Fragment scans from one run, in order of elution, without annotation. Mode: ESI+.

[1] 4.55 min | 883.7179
strong (>30%): 599.4391 866.6898 883.7194
medium (5-30%): 175.1337 233.1734 291.2175
weak (<5%): 115.0771 117.0894 349.2529 465.3494

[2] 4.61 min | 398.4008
strong (>30%): 59.0627 338.3385 339.3505
medium (5-30%): 60.0644 97.0984 303.3036 321.3136 322.3219 345.3091 380.4011
weak (<5%): 95.0835 111.0802 135.1144 177.1653 268.2888 338.3652 338.9669 381.2191

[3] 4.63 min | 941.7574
strong (>30%): 657.4781 941.7596
medium (5-30%): 175.1324 233.1739 924.7375
weak (<5%): 117.0900 291.2192 407.2971

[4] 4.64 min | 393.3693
strong (>30%): 109.1023 149.0224 376.2587 393.3663
medium (5-30%): 67.0607 113.0649 150.0281 151.0261 151.0489 195.0372 267.2706 293.0167 293.1876 302.1857
weak (<5%): 57.0758 71.0856 81.0709 169.0408

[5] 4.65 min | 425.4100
strong (>30%): 88.0772 425.4100
medium (5-30%): 172.9771
weak (<5%): 70.0676 149.0229 231.2466 239.0056 257.1175

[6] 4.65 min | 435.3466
strong (>30%): 418.1635 435.3442
medium (5-30%): 153.0560 229.0047 267.1612 295.1929 309.2128 314.9833 337.2373 351.2505 365.2688 417.3705
weak (<5%): 179.1057 277.1802 281.1819 291.1960 323.2147 379.2939

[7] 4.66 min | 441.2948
strong (>30%): 441.2984
medium (5-30%): 260.9642 381.0087 383.3036 383.3294 424.3705
weak (<5%): 59.0618 69.0490 153.0013 172.9412 182.9990 201.0040 277.0571 315.1611 336.9289 364.1962 406.2348 424.2397

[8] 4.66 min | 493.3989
strong (>30%): 59.0654 217.0164 223.0484 238.9988 252.0495 299.1066 364.1794 433.0293 433.1459 476.3001 476.3210
medium (5-30%): 308.1120 308.1377 364.1952 420.2275 420.2629 433.0573 458.1645

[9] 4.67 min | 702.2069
strong (>30%): 341.0181 355.0711 371.1038 429.0916 445.1224 702.2157
medium (5-30%): 207.0365 223.0665 266.9971 281.0511 297.0829 341.0447 371.1409 503.1154 667.1746
weak (<5%): 221.0786 339.0396 667.2141

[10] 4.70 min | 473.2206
strong (>30%): 417.1597 473.2223
medium (5-30%): 147.0208 165.0304 229.0032 305.0348 361.0962
weak (<5%): 117.0106 147.1177 159.0208 210.9925

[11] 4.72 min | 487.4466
strong (>30%): 59.0626 270.2422 427.0177 470.4162 487.4460
medium (5-30%): 232.9892 339.0358 357.0514 469.3715
weak (<5%): 146.8721 165.0913 170.1121 195.0378 227.1984 293.2133 342.9163 427.1024 445.0513

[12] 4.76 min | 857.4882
strong (>30%): 237.0832 797.4305 857.4891
medium (5-30%): 195.0358 219.1742 275.0844 361.0958 579.2632
weak (<5%): 318.0895

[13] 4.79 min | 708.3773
strong (>30%): 708.3766
medium (5-30%): 88.0768 621.3083
weak (<5%): 509.1846 565.2494 706.0972

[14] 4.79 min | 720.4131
strong (>30%): 720.4133
medium (5-30%): 100.1133 621.3087
weak (<5%): 83.0871 184.0726 509.1856 565.2468 718.1074

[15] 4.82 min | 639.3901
strong (>30%): 510.1875 566.2491 622.3101
medium (5-30%): 223.0529 224.0563 271.2070 272.2103 279.1160 280.1189 335.1782 336.1815 453.1236 454.1268 509.1845 565.2474 621.3100 623.9467 624.1406

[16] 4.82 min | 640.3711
strong (>30%): 511.1919 567.2543 623.3143
medium (5-30%): 336.1827 454.1272 455.1303 510.1894 566.2506 622.3132
weak (<5%): 223.0529 224.0560 272.2106 279.1161 280.1195 281.1227 335.1786 337.1857 509.1866

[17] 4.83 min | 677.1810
strong (>30%): 184.0713 617.1791 621.2902
medium (5-30%): 185.0755 616.1648 617.4564 660.3384

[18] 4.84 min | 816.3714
strong (>30%): 195.0365
medium (5-30%): 116.9684 196.0393

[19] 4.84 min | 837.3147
strong (>30%): 643.2877 837.3139
medium (5-30%): 217.0187
weak (<5%): 719.2784 777.2341

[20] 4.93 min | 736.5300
strong (>30%): 719.5048 736.5327
medium (5-30%): 116.1067 184.0726 245.2267 281.2464 403.2480 421.2433 543.4800 543.4971 701.5062
weak (<5%): 159.0280 263.2409 623.3306 676.1663 676.4288 701.5884 718.4821

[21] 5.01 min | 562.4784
strong (>30%): 562.4823
medium (5-30%): 100.1127
weak (<5%): 59.0610 83.0846 195.0301 195.0403 217.0159 414.9510 445.3608 465.3792 480.4092 502.3397 509.4302 527.3956 544.4826 545.3626 545.3990 560.7000

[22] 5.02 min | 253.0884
strong (>30%): 59.0630 116.9683 195.0362
medium (5-30%): 134.9794 253.0902
weak (<5%): 88.9374 114.9530 152.9898

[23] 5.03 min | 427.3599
strong (>30%): 165.0903 410.3350 427.3569
medium (5-30%): 151.0774 163.1114 177.0892 205.1210 217.0228 344.9795 412.3332
weak (<5%): 71.0876 149.0982 179.1102 191.1049 201.1244 219.1418 232.9864 280.1972

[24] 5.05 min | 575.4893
strong (>30%): 558.4639
medium (5-30%): 575.4820
weak (<5%): 195.0369 292.2007 292.2093 403.4108 540.4567

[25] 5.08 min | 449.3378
strong (>30%): 59.0619 195.0330 431.3979 449.3389
medium (5-30%): 59.0720 198.9272 254.9945 309.1914 365.1048 414.3278 416.3771
weak (<5%): 272.9694

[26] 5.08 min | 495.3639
strong (>30%): 419.3541 495.3695
medium (5-30%): 125.0575 137.0957 153.0555 169.0494 259.0684 375.0081 413.2698 477.3834
weak (<5%): 57.0739 59.0636 81.0692 93.0677 191.1188 217.0292 375.3286 393.2329

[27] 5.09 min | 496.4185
strong (>30%): 184.0737 283.1779 420.3533 496.4174
medium (5-30%): 85.0970 125.0642 133.0846 153.0630 155.0727 218.0189 317.3245 391.9187 419.3708 420.3699 455.3235 479.3698 479.4223
weak (<5%): 461.3498

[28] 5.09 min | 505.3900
strong (>30%): 376.2130 447.4051 488.3327 505.3952
medium (5-30%): 164.1146 204.1352 319.1448 375.2137 375.2256 376.2314 389.2173 428.2361 429.3867 429.4136 432.2565 432.2848 488.3571 488.3665

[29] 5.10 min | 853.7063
strong (>30%): 541.3938 853.7031
medium (5-30%): 175.1348 233.1776 349.2601 836.6771
weak (<5%): 117.0935 251.1890 291.2092 291.2240 541.9589 542.0229 836.6362 837.0404

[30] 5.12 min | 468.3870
strong (>30%): 468.3822
medium (5-30%): 107.0720 283.1722 331.3184 427.3514 428.3901 433.3934 451.3651
weak (<5%): 89.0611 376.2539 408.2292 427.3217 428.4281 450.2010

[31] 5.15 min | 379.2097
strong (>30%): 149.0233 214.9586 217.0135 279.1078 280.0968 318.9806 349.2577
medium (5-30%): 101.1108 149.0500 195.0398 196.9385 206.0491 217.0305 256.9576 257.0051 258.9489 258.9617 279.0932

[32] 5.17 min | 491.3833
strong (>30%): 59.0637 491.3812

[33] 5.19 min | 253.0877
strong (>30%): 59.0633 116.9685 195.0365
medium (5-30%): 134.9792 253.0905
weak (<5%): 88.9378 114.9525 152.9893

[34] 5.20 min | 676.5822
strong (>30%): 184.0741
medium (5-30%): 185.0768
weak (<5%): 125.0004 658.5381

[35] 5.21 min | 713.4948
strong (>30%): 713.5005
medium (5-30%): 184.0705 654.4056 654.4286
weak (<5%): 125.0016 162.9531 162.9646 416.1970 444.2170 475.2521 475.2704 503.2981 530.4127 530.4382 530.4576 614.4623 696.4984 711.2245

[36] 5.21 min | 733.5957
strong (>30%): 184.0732 675.5436 733.5909

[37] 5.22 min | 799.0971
strong (>30%): 217.0178 411.0455
medium (5-30%): 184.0723 587.0461 605.0726 698.5208 780.5460 781.0793 781.5526 799.0947
weak (<5%): 429.0438 605.1101 780.5811 781.1060 781.5866

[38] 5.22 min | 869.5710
strong (>30%): 675.5412
medium (5-30%): 184.0721 869.5825
weak (<5%): 657.5254 673.3853 749.4641

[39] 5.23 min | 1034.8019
strong (>30%): 697.5157 698.5336 1034.8099
medium (5-30%): 514.4678 638.4783 697.5479 697.5771 699.5280 750.4931 856.5923 972.5582
weak (<5%): 930.5642

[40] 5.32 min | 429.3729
strong (>30%): 165.0930 429.3698
medium (5-30%): 116.9668 162.9506 195.0372 205.1252 268.2694 370.2586 371.0515 383.3163 383.3368
weak (<5%): 137.0966 149.0921 175.1091 183.1315 184.0790 193.0189 222.0164

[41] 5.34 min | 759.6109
strong (>30%): 184.0740 701.5593
medium (5-30%): 759.6013

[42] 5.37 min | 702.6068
strong (>30%): 184.0742
medium (5-30%): 185.0770 684.5502
weak (<5%): 125.0004 700.3151

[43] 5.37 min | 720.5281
strong (>30%): 720.5351
medium (5-30%): 184.0735 500.4824 518.4932 690.9997
weak (<5%): 100.1126 185.0744 280.2621 461.7807 616.1642 621.3125 621.3477 636.4051 654.3855 662.5307 680.4291 680.4515 718.2463

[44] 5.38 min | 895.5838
strong (>30%): 701.5598
medium (5-30%): 184.0734 895.5883

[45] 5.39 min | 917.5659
strong (>30%): 723.5381
medium (5-30%): 540.4740 664.4719 917.5764

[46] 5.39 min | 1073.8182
strong (>30%): 723.5391 1073.8175
medium (5-30%): 540.4759 664.4679 664.4913 724.5460
weak (<5%): 723.4930

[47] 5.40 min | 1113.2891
strong (>30%): 723.5489 724.5283
medium (5-30%): 540.4565 664.4799 802.5291 1081.7788 1082.3018
weak (<5%): 540.4962 664.4548 725.5530 899.5609

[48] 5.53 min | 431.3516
strong (>30%): 431.3549
medium (5-30%): 167.0699 195.0359 237.0827
weak (<5%): 116.9681 151.0748 165.0540 165.0900 166.0948 177.0897 179.0703 189.0918 193.0856 203.1059 207.1027 221.1158 403.3509 413.3417

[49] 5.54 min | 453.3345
strong (>30%): 453.3339
medium (5-30%): 187.0360 217.0131 259.0641
weak (<5%): 59.0601 88.0777 165.0947 240.1596 364.2876 423.2602 435.3813

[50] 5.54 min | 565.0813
strong (>30%): 371.0522
medium (5-30%): 195.0354 310.9966 329.0088 565.0829
weak (<5%): 116.9676 268.9485 353.0345

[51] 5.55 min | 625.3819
strong (>30%): 195.0351 625.3804
medium (5-30%): 116.9697 237.0854 431.1240 431.3544
weak (<5%): 371.0625 372.0581

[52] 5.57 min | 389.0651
strong (>30%): 195.0364
medium (5-30%): 116.9684 371.0547 389.0647
weak (<5%): 134.9786

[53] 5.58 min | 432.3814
strong (>30%): 133.0879 165.0900 166.0616 195.0383 196.0393 237.0853 238.0865 415.2515
medium (5-30%): 116.9683 151.0752 165.1122 166.0942 167.0673 167.0983 177.1088 180.1006 208.1024 372.3349

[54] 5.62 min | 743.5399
strong (>30%): 184.0735 560.4984 684.4891
medium (5-30%): 185.0760 639.3167 683.4636 685.4648 730.5660
weak (<5%): 125.0020 559.4997 559.5112

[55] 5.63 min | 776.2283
strong (>30%): 355.0684 371.1019 593.4532 717.4446 776.2299
medium (5-30%): 184.0733 223.0636 266.9977 281.0505 297.0857 341.0199 429.0887 445.1193 503.1043 519.1348 730.5391 741.2027
weak (<5%): 415.0435

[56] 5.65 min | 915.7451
strong (>30%): 469.3239 469.3587 721.5801
medium (5-30%): 184.0773 591.2252 591.2646 721.5285 721.5515 752.5028 753.5334 816.3532 855.4871 855.5484 857.4368 857.5757 871.4542 871.5063 915.7469

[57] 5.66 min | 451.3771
strong (>30%): 391.3203 409.3317 451.3783
medium (5-30%): 71.0876 151.0770 163.0757 165.0900 177.0909 179.1035 209.1132 219.1378 247.1663 251.1663 265.1857 279.1892 293.2152 321.2394 373.3111

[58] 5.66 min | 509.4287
strong (>30%): 59.0619 451.3661 509.4297
medium (5-30%): 177.0959 195.0328 233.1559 409.3318 451.0345 507.8199
weak (<5%): 205.1284

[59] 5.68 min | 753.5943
strong (>30%): 184.0721 570.4551 694.4512
medium (5-30%): 146.9831 548.4769 569.4537 693.4466

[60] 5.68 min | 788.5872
strong (>30%): 730.5397
medium (5-30%): 184.0728 788.5914
weak (<5%): 594.4856

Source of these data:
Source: Homo sapiens
Run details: method: QTOF positive mode; clinical group: treatment-resistant depression; time: baseline before first ECT; material: blood plasma; treatment: electroconvulsive therapy
Dataset: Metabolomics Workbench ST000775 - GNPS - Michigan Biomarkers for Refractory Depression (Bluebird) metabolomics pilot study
